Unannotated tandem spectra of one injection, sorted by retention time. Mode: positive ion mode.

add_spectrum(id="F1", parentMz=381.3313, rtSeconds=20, ions=[(113.0164,3),(121.0292,4),(129.0480,30),(130.0470,2),(131.0297,4),(145.0443,24),(147.0391,2),(197.0601,2),(347.2910,6),(363.3209,14),(364.3241,5),(365.3012,3),(366.3083,2),(381.3301,100)])

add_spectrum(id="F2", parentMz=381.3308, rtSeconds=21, ions=[(111.0395,3),(121.0289,6),(127.0329,4),(129.0482,37),(130.0489,4),(131.0313,4),(145.0434,26),(146.0419,4),(289.0849,3),(347.2888,4),(363.3200,11),(364.3225,6),(365.3015,5),(381.3306,100)])

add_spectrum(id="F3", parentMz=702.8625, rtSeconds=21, ions=[(90.9759,14),(158.9648,38),(226.9531,100),(227.9547,4),(294.9401,8),(362.9280,13)])

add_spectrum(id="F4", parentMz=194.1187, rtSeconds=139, ions=[(95.0498,4),(107.0491,59),(135.0445,100),(136.0475,8),(150.9700,24),(173.9878,5)])

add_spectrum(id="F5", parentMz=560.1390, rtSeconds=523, ions=[(223.0647,11),(225.0557,10),(226.0482,17),(227.0412,15),(287.0104,19),(300.0705,10),(301.0670,12),(302.0645,13),(357.0807,16),(358.0787,19),(359.0723,11),(374.1039,12),(515.3250,9),(560.1367,100)])

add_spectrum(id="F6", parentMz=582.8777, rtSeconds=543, ions=[(87.0452,53),(311.3085,10),(341.2025,13),(559.3669,9),(582.8807,100)])

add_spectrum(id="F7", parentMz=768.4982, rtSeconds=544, ions=[(111.0825,9),(125.0978,6),(143.0737,16),(167.1098,54),(181.1256,20),(185.1210,100),(186.1241,10),(199.1375,36),(327.1868,6),(369.2338,39),(370.2378,10),(383.2492,21),(384.2542,7),(768.5007,94)])

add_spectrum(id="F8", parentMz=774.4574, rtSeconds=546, ions=[(111.0844,3),(158.9700,4),(167.1109,8),(168.1138,3),(185.1208,8),(186.1244,10),(187.1244,3),(226.9587,3),(370.2350,5),(371.2371,3),(590.3673,2),(770.5261,4),(771.5183,7),(774.4577,100)])

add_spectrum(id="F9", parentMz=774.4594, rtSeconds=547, ions=[(111.0844,5),(167.1086,8),(168.1145,7),(185.1206,10),(186.1282,9),(226.9551,5),(770.5073,6),(771.4925,5),(774.4582,100)])

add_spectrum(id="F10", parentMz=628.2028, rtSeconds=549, ions=[(223.0684,69),(225.0479,26),(285.0158,35),(297.0894,13),(299.0679,65),(300.0692,20),(355.0775,100),(356.0773,39),(357.0762,25),(359.0344,25),(371.1079,22),(372.1114,11),(373.0905,12),(429.0981,15)])

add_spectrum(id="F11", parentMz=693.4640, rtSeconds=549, ions=[(158.9671,5),(211.0984,4),(226.9601,2),(227.1296,3),(228.1370,2),(311.2995,5),(437.2215,4),(483.3704,4),(484.3753,3),(505.3596,12),(506.3581,4),(633.1576,2),(691.4819,5),(693.4667,100)])

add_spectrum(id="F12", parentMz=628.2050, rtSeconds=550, ions=[(91.0595,12),(167.0585,12),(223.0681,67),(225.0475,34),(285.0145,41),(299.0681,69),(300.0688,17),(301.0670,12),(355.0765,100),(356.0784,37),(357.0757,24),(359.0341,34),(360.0359,12),(371.1096,23)])

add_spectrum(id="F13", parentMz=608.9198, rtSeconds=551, ions=[(87.0457,100),(117.0938,9),(158.9684,13),(175.1334,9),(200.9574,19),(203.1344,16),(226.9571,9),(283.2723,16),(311.2973,12),(341.2055,15),(355.0776,11),(417.2537,9),(588.3901,15),(607.4158,9)])

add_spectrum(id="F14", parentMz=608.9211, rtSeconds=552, ions=[(87.0453,100),(88.0490,11),(117.0937,17),(175.1365,8),(200.9562,11),(203.1308,21),(226.9604,8),(233.1810,8),(311.2980,8),(417.2560,13),(475.3065,10),(533.3408,9),(588.3931,10),(588.9014,9)])

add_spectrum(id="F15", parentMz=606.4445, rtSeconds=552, ions=[(87.0451,100),(88.0514,7),(117.0932,15),(145.0880,8),(158.9643,5),(175.1349,6),(203.1334,11),(261.1768,7),(319.2213,6),(417.2515,6),(475.3036,6),(603.4122,13),(604.4221,7)])

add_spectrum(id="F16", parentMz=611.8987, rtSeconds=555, ions=[(87.0453,54),(158.9680,8),(203.1295,9),(341.1981,7),(359.2122,6),(417.2564,7),(588.3914,12),(588.9025,8),(611.8984,100)])

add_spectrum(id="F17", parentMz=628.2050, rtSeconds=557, ions=[(167.0592,12),(223.0687,63),(224.0687,12),(225.0487,28),(285.0153,42),(286.0161,10),(299.0680,63),(300.0683,16),(355.0768,100),(356.0779,36),(357.0747,21),(359.0350,25),(371.1088,25),(429.0958,10)])

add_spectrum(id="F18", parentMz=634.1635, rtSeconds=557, ions=[(158.9672,26),(223.0683,44),(224.0689,44),(225.0646,60),(299.0694,35),(300.0677,29),(301.0663,42),(302.0650,38),(356.0759,49),(357.0746,100),(358.0725,83),(359.0744,30),(361.0333,31),(634.1576,79)])

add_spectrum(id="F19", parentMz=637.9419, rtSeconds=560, ions=[(87.0455,100),(90.9776,13),(117.0925,10),(145.0862,11),(158.9681,10),(175.1376,10),(203.1336,28),(226.9541,13),(233.1755,9),(283.2720,30),(284.2740,12),(311.3019,21),(417.2475,10),(617.4146,8)])

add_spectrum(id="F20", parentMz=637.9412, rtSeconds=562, ions=[(87.0457,100),(88.0500,5),(99.0809,4),(117.0926,11),(145.0882,7),(158.9629,7),(175.1356,8),(203.1322,23),(261.1764,5),(283.2694,8),(284.2720,5),(311.2988,13),(417.2507,7),(617.4150,4)])

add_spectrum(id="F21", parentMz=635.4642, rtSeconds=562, ions=[(87.0455,100),(117.0940,11),(158.9677,10),(175.1348,6),(203.1328,11),(226.9549,4),(233.1780,6),(261.1779,7),(283.2690,10),(311.3018,7),(341.1995,5),(417.2498,6),(475.2901,4),(533.3554,4)])

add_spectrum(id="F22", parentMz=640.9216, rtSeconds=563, ions=[(87.0455,39),(158.9664,6),(200.1224,3),(203.1329,7),(283.2705,14),(311.3020,8),(341.1976,5),(359.2206,3),(417.2514,5),(475.2961,3),(617.4212,12),(617.9168,4),(638.6213,5),(640.9234,100)])

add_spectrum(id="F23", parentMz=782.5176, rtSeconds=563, ions=[(111.0834,7),(125.0989,19),(143.0731,15),(167.1102,41),(181.1267,67),(182.1306,7),(185.1216,72),(186.1243,8),(199.1374,100),(200.1410,9),(365.2387,8),(383.2514,51),(384.2544,14),(782.5165,84)])

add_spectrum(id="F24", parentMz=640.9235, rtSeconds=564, ions=[(87.0457,44),(90.9777,6),(133.0865,5),(158.9644,5),(203.1306,16),(283.2696,18),(311.3040,8),(341.1970,6),(417.2469,7),(515.3323,6),(617.4126,17),(617.9207,6),(638.6261,7),(640.9219,100)])

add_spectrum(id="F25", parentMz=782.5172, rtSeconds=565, ions=[(125.0988,20),(143.0735,21),(167.1102,48),(181.1261,68),(182.1302,9),(185.1211,81),(186.1244,10),(199.1371,100),(200.1422,14),(365.2391,9),(369.2344,9),(383.2499,50),(384.2534,13),(782.5173,92)])

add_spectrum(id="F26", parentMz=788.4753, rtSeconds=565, ions=[(87.0468,6),(167.1091,6),(181.1285,5),(185.1201,5),(199.1347,6),(384.2529,4),(405.2272,5),(784.5145,5),(785.5298,13),(786.5320,5),(788.4771,100)])

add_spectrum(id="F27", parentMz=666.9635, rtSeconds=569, ions=[(87.0457,100),(117.0946,22),(175.1372,14),(200.9534,21),(203.1312,38),(311.3049,37),(339.2324,35),(507.4343,31),(508.4258,14),(663.4606,44),(664.4634,42),(665.4280,17)])

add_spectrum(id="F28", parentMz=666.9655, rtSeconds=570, ions=[(81.0306,6),(87.0450,100),(117.0921,13),(145.0877,7),(200.1262,6),(203.1315,13),(261.1767,8),(311.3006,6),(341.2018,8),(417.2503,6),(507.4300,16),(646.4382,14),(663.4520,15),(664.4547,12)])

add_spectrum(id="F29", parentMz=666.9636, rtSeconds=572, ions=[(81.0319,7),(87.0458,100),(99.0835,6),(117.0935,14),(145.0890,9),(203.1317,20),(261.1717,6),(311.3036,5),(339.2301,5),(359.2136,5),(507.4249,5),(646.4370,7),(646.9397,5),(649.4316,5)])

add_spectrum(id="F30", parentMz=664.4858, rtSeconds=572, ions=[(87.0454,100),(88.0493,4),(99.0830,3),(115.0767,3),(117.0935,12),(145.0898,6),(175.1364,8),(203.1312,15),(233.1805,7),(261.1720,7),(311.3026,3),(417.2524,4),(591.3781,3),(649.4227,4)])

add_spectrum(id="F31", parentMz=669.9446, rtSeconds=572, ions=[(87.0461,38),(145.0895,3),(200.1259,5),(203.1329,11),(226.9558,3),(339.2314,3),(341.2039,6),(399.2489,2),(475.2963,3),(507.4266,5),(646.4384,6),(646.9288,4),(647.4482,4),(669.9422,100)])

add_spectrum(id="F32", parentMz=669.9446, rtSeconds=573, ions=[(87.0460,44),(145.0900,4),(203.1323,5),(261.1747,3),(311.3001,3),(339.2371,7),(341.1990,3),(417.2575,3),(507.4288,5),(533.3403,3),(591.3828,3),(646.4423,6),(646.9398,6),(669.9434,100)])

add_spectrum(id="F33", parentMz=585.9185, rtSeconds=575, ions=[(117.0947,20),(157.1262,100),(158.9686,29),(233.1800,21),(429.2935,23),(565.3900,31),(566.4104,22),(582.8781,29),(583.3755,22)])

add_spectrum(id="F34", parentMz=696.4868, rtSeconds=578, ions=[(87.0459,100),(117.0952,18),(158.9689,17),(203.1328,13),(204.1400,8),(226.9579,13),(227.1332,12),(261.1755,12),(311.3008,13),(397.2277,10),(693.4755,10),(693.6248,10),(694.4644,9),(694.6293,11)])

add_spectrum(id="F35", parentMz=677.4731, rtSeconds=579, ions=[(158.9697,5),(195.1044,3),(200.9576,7),(226.9597,4),(421.2297,8),(422.2280,4),(467.3869,4),(489.3632,7),(505.3556,9),(677.4730,100)])

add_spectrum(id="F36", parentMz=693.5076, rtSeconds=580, ions=[(87.0457,100),(88.0498,9),(99.0804,6),(117.0936,17),(145.0903,6),(175.1378,13),(200.1293,10),(203.1326,22),(216.9268,10),(226.9565,11),(261.1773,10),(311.3014,8),(319.2207,6),(691.4807,18)])

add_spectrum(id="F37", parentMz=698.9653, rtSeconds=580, ions=[(87.0464,36),(145.0883,5),(158.9671,5),(203.1351,4),(226.9564,3),(227.1331,5),(261.1713,3),(311.2984,7),(359.2081,4),(417.2575,3),(509.3792,3),(591.3801,4),(696.6618,3),(698.9655,100)])

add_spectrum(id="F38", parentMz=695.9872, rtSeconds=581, ions=[(87.0458,100),(117.0925,9),(145.0898,12),(158.9685,4),(175.1379,7),(200.1244,5),(203.1335,14),(216.9274,4),(233.1801,6),(261.1740,9),(319.2170,5),(417.2518,4),(591.3873,4),(675.4647,6)])

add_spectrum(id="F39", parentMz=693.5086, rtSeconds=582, ions=[(87.0457,100),(117.0925,19),(145.0903,8),(157.1254,5),(158.9695,6),(175.1373,10),(200.1265,6),(203.1324,27),(226.9591,4),(233.1809,7),(261.1767,10),(311.3012,6),(341.1986,5),(691.4766,11)])

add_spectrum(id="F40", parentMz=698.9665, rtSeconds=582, ions=[(81.0319,3),(87.0455,43),(117.0944,3),(145.0903,4),(200.1264,6),(203.1333,8),(341.1996,2),(399.2441,4),(475.2950,2),(649.4232,3),(675.4583,6),(675.9574,5),(676.4662,3),(698.9654,100)])

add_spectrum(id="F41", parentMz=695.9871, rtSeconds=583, ions=[(87.0459,100),(117.0932,8),(145.0898,7),(175.1380,6),(200.1261,7),(203.1314,16),(204.1348,3),(233.1789,5),(261.1749,7),(341.2002,4),(417.2552,4),(475.2918,4),(675.4652,5),(675.9720,4)])

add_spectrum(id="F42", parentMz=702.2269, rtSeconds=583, ions=[(223.0679,47),(285.0161,22),(299.0685,50),(300.0709,17),(355.0775,100),(356.0770,34),(357.0766,18),(359.0362,45),(371.1091,34),(429.0997,22),(698.4653,25),(698.9674,60),(699.4679,41),(699.9733,14)])

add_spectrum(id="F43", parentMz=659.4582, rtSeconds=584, ions=[(158.9685,8),(195.1018,7),(405.2323,10),(465.3662,8),(487.3459,22),(488.3620,5),(657.3922,4),(657.4579,4),(659.4634,100)])

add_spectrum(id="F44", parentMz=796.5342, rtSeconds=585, ions=[(111.0829,3),(125.0991,14),(143.0734,7),(167.1106,14),(181.1264,49),(182.1303,7),(185.1218,32),(199.1377,100),(200.1408,11),(365.2409,4),(383.2507,28),(384.2543,7),(397.2682,9),(796.5347,92)])

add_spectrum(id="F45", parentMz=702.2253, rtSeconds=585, ions=[(223.0681,66),(285.0163,36),(299.0679,54),(300.0735,16),(355.0777,100),(356.0768,40),(357.0728,26),(359.0361,48),(371.1084,24),(429.0981,22),(698.4631,24),(698.9684,95),(699.4684,51),(699.9706,23)])

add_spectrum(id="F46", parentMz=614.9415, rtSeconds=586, ions=[(87.0459,33),(99.0829,24),(115.0781,22),(116.0810,15),(157.1256,100),(158.1322,16),(158.9689,22),(177.1223,14),(216.9262,15),(226.9556,30),(594.9269,23),(611.3984,31),(611.9008,25),(612.3905,14)])

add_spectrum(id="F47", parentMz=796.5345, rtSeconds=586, ions=[(125.0987,19),(143.0735,10),(167.1106,17),(181.1266,59),(182.1301,7),(185.1217,32),(186.1247,4),(199.1376,100),(200.1409,12),(365.2401,5),(383.2510,27),(384.2546,7),(397.2676,9),(796.5342,74)])

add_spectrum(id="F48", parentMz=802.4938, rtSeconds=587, ions=[(125.0992,2),(167.1106,2),(181.1264,6),(182.1310,3),(185.1222,2),(186.1244,2),(199.1379,9),(200.1417,6),(405.2316,2),(603.3586,2),(798.5418,5),(799.5455,5),(800.5468,2),(802.4936,100)])

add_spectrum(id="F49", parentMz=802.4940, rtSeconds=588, ions=[(125.0982,3),(167.1121,2),(181.1268,9),(182.1304,4),(183.1336,2),(185.1216,4),(199.1372,10),(200.1411,7),(201.1449,2),(385.2576,2),(405.2315,2),(798.5461,4),(799.5452,7),(802.4933,100)])

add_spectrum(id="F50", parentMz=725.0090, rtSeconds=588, ions=[(87.0461,100),(117.0927,19),(145.0897,16),(175.1379,15),(203.1323,28),(233.1770,10),(261.1727,18),(341.2019,7),(591.3865,7),(649.4285,6),(685.4495,9),(725.0179,7)])

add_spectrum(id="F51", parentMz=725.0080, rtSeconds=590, ions=[(87.0458,100),(88.0489,6),(99.0836,6),(117.0943,19),(145.0896,10),(175.1389,7),(200.1273,7),(203.1336,25),(229.1494,5),(233.1770,8),(261.1766,17),(341.2058,6),(475.3000,9),(591.3796,6)])

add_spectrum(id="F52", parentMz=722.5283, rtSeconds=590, ions=[(81.0329,5),(87.0462,100),(117.0939,20),(145.0872,9),(158.9678,5),(175.1382,9),(200.1267,5),(203.1321,25),(233.1778,6),(261.1763,13),(341.1995,7),(359.2106,5),(417.2539,7),(475.2895,5)])

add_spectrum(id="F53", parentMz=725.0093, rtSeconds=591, ions=[(87.0461,100),(99.0820,4),(117.0950,13),(145.0896,9),(157.1265,4),(175.1376,9),(200.1279,8),(203.1329,23),(233.1819,6),(261.1754,10),(341.2033,5),(399.2475,7),(417.2545,4),(704.4848,5)])

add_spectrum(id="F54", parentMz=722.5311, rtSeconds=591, ions=[(87.0460,100),(88.0489,6),(117.0930,21),(145.0896,10),(157.1270,5),(175.1376,10),(200.1271,11),(203.1330,33),(229.1455,5),(233.1795,12),(261.1754,12),(319.2202,5),(341.2054,8),(475.2935,5)])

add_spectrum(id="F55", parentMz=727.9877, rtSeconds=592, ions=[(87.0461,42),(145.0906,3),(200.1286,5),(203.1323,11),(204.1375,2),(261.1761,5),(341.2027,3),(417.2539,4),(475.3027,2),(533.3411,3),(704.4827,3),(704.9901,3),(707.4678,3),(727.9884,100)])

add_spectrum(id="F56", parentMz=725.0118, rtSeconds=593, ions=[(81.0322,7),(87.0463,100),(88.0500,6),(99.0822,5),(117.0946,14),(145.0891,8),(157.1288,4),(175.1380,7),(200.1284,6),(203.1330,21),(233.1819,7),(261.1777,8),(417.2613,4),(704.4854,6)])

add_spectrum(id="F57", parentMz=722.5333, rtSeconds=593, ions=[(87.0459,100),(99.0843,4),(117.0936,16),(145.0913,10),(157.1261,5),(175.1384,10),(200.1273,7),(203.1339,29),(204.1368,4),(233.1806,8),(261.1753,8),(417.2557,8),(475.2973,7),(533.3420,5)])

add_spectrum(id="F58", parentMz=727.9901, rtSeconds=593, ions=[(81.0338,3),(87.0465,40),(145.0899,5),(200.1281,5),(203.1332,10),(261.1765,4),(319.2178,3),(341.1983,3),(417.2522,6),(475.2990,3),(591.3923,3),(704.4850,4),(704.9874,6),(727.9918,100)])

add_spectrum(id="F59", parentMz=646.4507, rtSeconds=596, ions=[(115.0787,3),(157.1270,11),(158.9699,4),(177.1268,2),(215.1693,3),(371.2487,4),(467.3964,3),(468.3860,2),(475.3551,3),(489.3621,2),(623.4493,3),(623.9483,3),(643.4752,3),(646.4492,100)])

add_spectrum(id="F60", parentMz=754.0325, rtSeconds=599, ions=[(87.0457,100),(117.0933,20),(145.0895,7),(158.9689,4),(175.1380,8),(200.1279,11),(203.1334,21),(204.1399,6),(233.1811,4),(261.1736,10),(319.2179,8),(341.2045,4),(417.2534,5),(754.0361,5)])

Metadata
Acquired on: maXis
Study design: Leptospira were grown in two media, EMJH and a minimal medium (MM), and extracted at different culture volumes to optimize extraction. Metabolite profiles are compared across media and volumes, with blank injections as controls.
Method: C18 RP-UHPLC, maXis Impact, positive mode
Run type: blank
